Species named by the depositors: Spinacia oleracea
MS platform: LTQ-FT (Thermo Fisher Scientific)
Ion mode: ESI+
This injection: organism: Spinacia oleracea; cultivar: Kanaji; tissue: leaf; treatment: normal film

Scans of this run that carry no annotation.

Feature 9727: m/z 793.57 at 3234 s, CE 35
614.33 100
613.10 40
424.28 33
596.36 32
615.00 28
757.47 25
740.28 18
437.53 13
504.10 12
335.54 12
590.63 10
278.50 9
746.34 9
364.39 9
723.32 9
385.44 8
540.56 7
369.37 7
722.52 7
241.23 7
394.71 7
336.38 6
411.10 5
464.33 5
679.57 5
595.57 5
355.25 5
507.79 5
377.35 4

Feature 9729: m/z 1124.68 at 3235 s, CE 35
1066.57 100
1065.66 47
1106.62 29
995.55 11
1105.58 8
1038.55 7
1067.56 6
994.52 5
1096.61 5

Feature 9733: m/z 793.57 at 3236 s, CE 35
614.56 100
335.39 32
613.47 25
596.10 21
359.26 21
522.34 19
518.29 18
438.55 16
539.68 15
415.57 14
338.19 12
774.58 12
397.22 10
559.58 10
775.87 10
337.33 9
283.02 8
735.12 8
756.63 8
375.85 7
540.51 7
503.02 7
740.53 7
331.38 7
524.01 6
247.92 6
596.92 6
349.46 6
437.42 6
529.18 6
719.82 6
261.12 6
457.42 5
622.61 5
443.46 5
697.02 5

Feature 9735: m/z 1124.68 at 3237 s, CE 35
1066.54 100
1065.57 76
1106.61 26
1105.60 17
995.57 8
1038.59 6
994.53 6

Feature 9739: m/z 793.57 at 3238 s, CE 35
614.56 100
613.61 51
522.36 27
758.67 25
336.70 24
540.35 18
324.12 18
596.55 16
462.26 15
775.06 15
671.63 11
311.05 11
531.30 10
228.17 10
611.15 10
262.35 10
515.01 9
275.25 9
487.58 9
266.49 9
260.45 8
526.19 8
776.05 8
572.58 8
323.40 8
242.07 7
467.50 7
464.42 7
774.12 7
568.54 6
740.69 6
659.83 5
516.38 5
502.31 5
383.28 4

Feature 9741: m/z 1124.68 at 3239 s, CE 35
1066.56 100
1065.56 91
1106.61 26
1105.63 20
995.54 10
994.49 8
1038.56 7
1067.55 6
1037.56 5

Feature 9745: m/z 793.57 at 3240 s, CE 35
614.48 100
613.29 27
522.57 25
337.26 18
622.76 15
335.31 12
503.72 12
540.48 12
237.23 10
775.13 9
336.35 8
740.66 8
447.60 8
410.61 8
455.38 8
596.40 7
306.60 7
504.57 7
758.12 6
520.51 5
356.51 5
484.50 5
775.81 5
371.03 5
477.34 5
543.29 4

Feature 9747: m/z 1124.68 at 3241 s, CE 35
1066.57 100
1065.58 80
1106.58 27
1105.64 19
995.61 9
994.57 9
1038.65 6
1037.56 5
1067.67 4

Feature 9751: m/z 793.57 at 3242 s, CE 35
614.01 100
614.67 49
774.64 25
335.41 22
336.38 20
317.83 17
596.50 17
540.38 17
522.53 17
595.24 17
521.46 16
757.67 14
775.54 13
705.89 13
438.39 9
532.48 9
316.24 7
338.15 7
755.66 7
758.29 7
655.63 7
326.82 6
412.52 5
504.44 5
328.50 5
339.12 4
426.61 4

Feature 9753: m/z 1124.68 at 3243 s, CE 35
1066.57 100
1065.57 80
1106.56 25
1105.53 17
995.57 9
994.56 8
1038.52 6
1067.66 4

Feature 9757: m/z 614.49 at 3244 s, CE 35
595.39 100
521.39 52
596.41 31
539.37 28
503.35 27
522.40 24
335.39 13
337.42 12
577.46 12
557.36 11
489.30 11
540.30 10
504.43 9
543.46 8
333.26 8
341.35 6
515.55 6
397.41 6
461.38 6
529.30 6
355.27 6
297.35 6
383.42 5
259.29 5
433.44 5
517.35 5
353.41 5
279.18 5
241.28 5
313.02 5
451.43 5
475.48 5
338.44 5
323.24 5
369.29 5
261.13 5

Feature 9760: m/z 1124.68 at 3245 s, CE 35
1066.57 100
1065.59 81
1106.55 28
1105.55 18
995.56 9
994.59 8
1038.60 7
1037.60 5
1067.61 4
864.52 4

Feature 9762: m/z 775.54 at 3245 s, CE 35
613.52 100
757.35 57
612.92 43
739.35 40
387.20 32
721.38 27
691.50 20
703.41 13
451.27 13
461.18 12
593.58 12
697.24 10
611.62 10
643.65 8
341.43 7
449.72 7
599.55 7
323.36 7
601.80 7
543.42 7
719.51 6
641.32 6
553.37 6
541.09 6
627.42 5
369.67 5
647.29 5
701.45 5
549.90 5
595.46 5
655.50 5
529.67 5
405.23 5
517.24 4
685.10 4

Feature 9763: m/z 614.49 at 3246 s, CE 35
595.42 100
521.38 58
596.50 40
539.37 31
503.38 25
522.44 25
540.44 13
335.27 12
337.40 12
489.37 9
475.21 9
577.43 8
241.32 8
557.45 7
437.20 7
504.36 7
515.42 7
355.39 7
317.33 6
339.34 6
529.50 6
411.46 6
341.33 6
383.43 6
365.26 6
397.28 6
543.45 6
199.28 6
381.47 6
559.41 5
309.11 5
369.42 5
351.18 5
531.51 5
333.25 5
461.28 5

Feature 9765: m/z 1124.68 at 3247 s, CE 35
1066.55 100
1065.51 61
1106.64 29
1105.66 14
995.57 9
1038.55 9
1067.55 7
994.59 5

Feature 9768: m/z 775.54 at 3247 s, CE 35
613.42 100
757.17 47
629.39 37
739.32 22
665.51 21
622.52 20
721.39 17
609.44 17
479.34 12
697.44 11
702.09 11
555.68 10
384.86 10
353.53 9
433.50 9
311.43 9
463.06 9
531.27 8
703.38 8
461.43 7
411.48 6
420.10 6
715.47 6
611.26 5
607.68 5
647.49 5
655.59 5
576.49 5
265.00 5
277.06 5
289.34 5
559.37 4
442.71 4
639.20 4

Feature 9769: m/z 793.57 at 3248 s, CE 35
614.48 100
613.70 62
596.25 39
695.45 24
774.45 22
241.27 20
507.36 17
522.36 13
279.40 10
538.44 10
678.21 9
592.53 8
416.57 8
315.55 8
480.23 7
706.29 7
758.53 7
246.22 6
336.13 5
743.75 5
491.52 5
544.01 4
539.62 4

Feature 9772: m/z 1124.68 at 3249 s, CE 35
1066.59 100
1065.59 81
1106.58 25
1105.55 19
995.60 9
994.59 7
1038.55 7
1067.56 6
1037.54 4

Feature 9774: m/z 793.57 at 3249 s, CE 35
614.36 100
596.55 39
758.08 38
613.29 25
522.34 17
270.91 13
263.43 13
704.54 13
534.23 12
484.20 12
434.98 11
391.51 11
504.45 10
335.40 9
351.36 9
774.60 9
747.50 9
299.27 8
501.95 8
457.66 8
775.64 8
492.17 7
540.09 7
489.44 6
449.43 6
406.04 6
336.52 6
338.36 5
274.97 5
615.00 4
282.24 4
773.36 4
502.56 4
560.55 4

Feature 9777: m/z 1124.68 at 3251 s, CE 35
1066.58 100
1065.60 96
1106.59 29
1105.60 23
995.52 8
994.59 8
1038.55 7
1067.60 5
1037.53 5
863.46 4

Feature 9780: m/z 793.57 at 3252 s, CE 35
614.43 100
774.82 39
613.34 34
327.09 13
596.23 11
664.77 11
490.11 11
758.34 10
343.09 9
775.58 9
596.93 9
333.24 7
705.56 6
611.95 6
740.11 5
339.58 4
258.98 4
337.24 4

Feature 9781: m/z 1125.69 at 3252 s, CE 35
1066.53 100
1067.55 51
1106.63 23
1107.61 13
995.57 8
1038.65 4
996.57 4

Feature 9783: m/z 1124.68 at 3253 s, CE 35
1066.54 100
1065.55 79
1106.60 27
1105.59 19
995.54 8
994.55 7
1038.64 6
1037.54 5
1067.54 5
863.42 4

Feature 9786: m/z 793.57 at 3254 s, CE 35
614.37 100
775.06 33
758.54 31
613.49 29
335.37 24
324.37 18
389.26 18
662.12 13
592.42 12
469.51 11
722.47 11
508.24 11
437.47 10
503.68 10
420.61 9
504.33 8
544.58 8
433.09 7
711.22 7
453.39 6
737.48 5
265.43 5
427.64 5
491.26 5
506.21 5
596.65 4
477.35 4
530.76 4

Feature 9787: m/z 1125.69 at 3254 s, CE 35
1066.52 100
1067.57 72
1106.61 23
1107.61 20
995.56 8
996.58 6
1038.56 5
1039.68 4

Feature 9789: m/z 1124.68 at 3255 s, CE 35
1066.56 100
1065.52 67
1106.54 26
1105.59 16
995.57 9
994.55 7
1038.61 6
1067.55 5

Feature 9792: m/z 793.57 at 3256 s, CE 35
614.33 100
613.55 29
595.05 16
596.60 13
522.76 13
336.38 9
774.97 9
504.29 8
580.75 7
774.33 7
776.17 6
333.32 6
239.09 6
595.99 5
338.37 5
614.93 5
544.64 4

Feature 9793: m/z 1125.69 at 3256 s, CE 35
1067.60 100
1066.74 63
1107.55 31
1106.56 12
1065.98 11
996.55 9
1039.72 7
995.57 5
1068.53 4

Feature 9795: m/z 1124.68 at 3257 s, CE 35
1065.52 100
1066.58 94
1105.57 24
1106.59 23
994.59 10
995.64 8
1038.61 6
1037.58 5
1067.59 4

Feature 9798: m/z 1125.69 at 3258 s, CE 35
1066.63 100
1067.57 97
1106.57 27
1107.59 26
1065.84 11
995.56 9
1038.50 7
996.54 7
1039.55 6
864.48 5
1096.55 4
